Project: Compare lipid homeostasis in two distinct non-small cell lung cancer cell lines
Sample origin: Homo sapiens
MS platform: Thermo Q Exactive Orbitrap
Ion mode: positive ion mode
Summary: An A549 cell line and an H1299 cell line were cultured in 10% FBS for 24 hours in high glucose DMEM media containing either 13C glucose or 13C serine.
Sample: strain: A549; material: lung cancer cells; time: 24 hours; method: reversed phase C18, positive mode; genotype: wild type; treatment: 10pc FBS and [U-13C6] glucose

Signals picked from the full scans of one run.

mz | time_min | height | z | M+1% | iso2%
632.6167 | 13.70 | 3.4e5 | - | - | -
646.6135 | 13.70 | 3.1e5 | - | - | -
635.5716 | 13.70 | 2.9e5 | - | - | -
965.8636 | 13.70 | 2.6e5 | 1 | 93 | -
623.5007 | 13.70 | 2.4e5 | - | - | -
845.6732 | 13.71 | 2.0e6 | 1 | 76 | 102
880.8328 | 13.71 | 1.3e6 | - | - | -
719.5738 | 13.71 | 1.2e6 | 1 | 56 | 16
628.6052 | 13.71 | 8.8e5 | - | - | -
864.6461 | 13.71 | 7.9e5 | 1 | 53 | -
841.7312 | 13.71 | 7.8e5 | - | - | -
668.5943 | 13.71 | 7.7e5 | 1 | 43 | 42
869.6621 | 13.71 | 6.2e5 | - | - | -
868.6578 | 13.71 | 5.2e5 | - | - | -
630.6108 | 13.71 | 4.8e5 | - | - | -
672.6076 | 13.71 | 3.4e5 | - | - | -
641.5938 | 13.71 | 2.8e5 | - | - | -
842.6636 | 13.73 | 2.5e6 | 1 | 57 | 65
813.7245 | 13.73 | 1.1e6 | 1 | 48 | -
714.6184 | 13.73 | 8.1e5 | - | - | -
843.7388 | 13.73 | 7.4e5 | - | - | -
911.6363 | 13.73 | 5.0e5 | 1 | 48 | 56
852.6962 | 13.73 | 5.0e5 | - | - | -
881.6241 | 13.73 | 4.7e5 | 1 | 61 | 72
849.7216 | 13.73 | 3.3e5 | - | - | -
851.7286 | 13.73 | 2.7e5 | - | - | -
805.6982 | 13.74 | 2.0e6 | 1 | 46 | 71
782.6050 | 13.74 | 1.8e6 | 1 | 50 | 27
809.7105 | 13.74 | 1.2e6 | 1 | 49 | 98
895.6387 | 13.74 | 7.4e5 | 1 | 60 | -
804.5874 | 13.74 | 4.9e5 | 1 | 61 | -
919.6853 | 13.74 | 4.9e5 | 1 | 68 | -
898.6449 | 13.74 | 2.4e5 | - | - | -
785.6156 | 13.76 | 7.2e5 | 1 | 45 | 85
843.7026 | 13.76 | 4.0e5 | 1 | 47 | 89
847.7154 | 13.76 | 3.8e5 | - | - | -
905.6690 | 13.76 | 3.7e5 | 1 | 64 | -
789.6223 | 13.76 | 3.4e5 | 1 | 62 | -
825.7315 | 13.77 | 1.8e6 | - | - | -
827.7386 | 13.77 | 1.5e6 | - | - | -
